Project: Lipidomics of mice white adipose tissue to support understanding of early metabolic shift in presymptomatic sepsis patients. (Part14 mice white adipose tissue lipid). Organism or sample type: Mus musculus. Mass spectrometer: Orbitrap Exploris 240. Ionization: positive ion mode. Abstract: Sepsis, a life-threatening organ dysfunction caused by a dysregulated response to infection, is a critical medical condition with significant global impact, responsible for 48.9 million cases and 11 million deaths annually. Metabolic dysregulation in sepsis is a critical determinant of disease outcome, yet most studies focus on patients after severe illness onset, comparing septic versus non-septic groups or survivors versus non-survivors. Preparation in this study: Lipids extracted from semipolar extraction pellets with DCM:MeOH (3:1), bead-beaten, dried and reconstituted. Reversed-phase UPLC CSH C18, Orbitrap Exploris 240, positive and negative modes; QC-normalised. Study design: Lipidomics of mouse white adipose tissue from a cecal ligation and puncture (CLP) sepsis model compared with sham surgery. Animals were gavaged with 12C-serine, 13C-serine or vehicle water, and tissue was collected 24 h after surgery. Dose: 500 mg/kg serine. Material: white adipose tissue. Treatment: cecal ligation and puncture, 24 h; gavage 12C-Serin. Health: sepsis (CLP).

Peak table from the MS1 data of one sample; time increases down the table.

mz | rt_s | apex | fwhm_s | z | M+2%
371.101 | 635 | 1.1e6 | 9 | 1 | -
203.081 | 635 | 1.0e6 | 11 | - | -
429.089 | 635 | 8.2e5 | 10 | - | -
684.556 | 635 | 8.1e5 | 6 | - | -
308.026 | 635 | 6.7e5 | 13 | - | -
1014.304 | 636 | 1.1e6 | 10 | 1 | -
745.622 | 636 | 7.6e5 | 10 | - | -
841.174 | 636 | 6.7e5 | 8 | - | -
250.068 | 636 | 4.1e5 | 10 | - | -
355.070 | 636 | 2.8e6 | 8 | 1 | 18
1000.112 | 636 | 1.2e6 | 10 | 1 | -
1013.305 | 636 | 9.8e5 | 12 | - | -
225.043 | 636 | 9.0e5 | 8 | - | -
238.099 | 636 | 8.3e5 | 67 | - | -
508.582 | 636 | 7.6e5 | 10 | - | -
1098.360 | 636 | 5.8e5 | 8 | - | -
718.575 | 636 | 5.6e5 | 13 | - | -
341.018 | 636 | 4.9e5 | 9 | - | -
964.250 | 637 | 2.3e6 | 6 | 1 | -
999.396 | 637 | 2.3e6 | 5 | 1 | -
1000.463 | 637 | 1.0e6 | 10 | - | -
983.266 | 637 | 9.1e5 | 8 | - | -
790.536 | 637 | 9.0e5 | 11 | 1 | -
249.576 | 637 | 7.2e5 | 11 | - | -
445.120 | 637 | 6.2e5 | 13 | - | -
227.449 | 637 | 5.9e5 | 5 | - | -
249.568 | 637 | 5.4e5 | 9 | - | -
299.062 | 638 | 2.2e6 | 9 | 1 | -
268.978 | 638 | 1.3e6 | 10 | - | -
250.075 | 638 | 5.8e5 | 10 | - | -
1103.266 | 638 | 5.3e5 | 7 | - | -
968.251 | 638 | 4.6e5 | 4 | - | -
750.559 | 638 | 1.8e6 | 10 | 1 | -
249.819 | 638 | 5.2e5 | 10 | - | -
707.496 | 638 | 4.6e5 | 7 | - | -
764.574 | 639 | 2.5e6 | 10 | 1 | 20
1398.991 | 639 | 1.4e6 | 7 | 1 | 43
1012.302 | 639 | 1.3e6 | 3 | - | -
360.028 | 639 | 7.2e5 | 8 | - | -
1016.301 | 639 | 4.6e5 | 5 | - | -
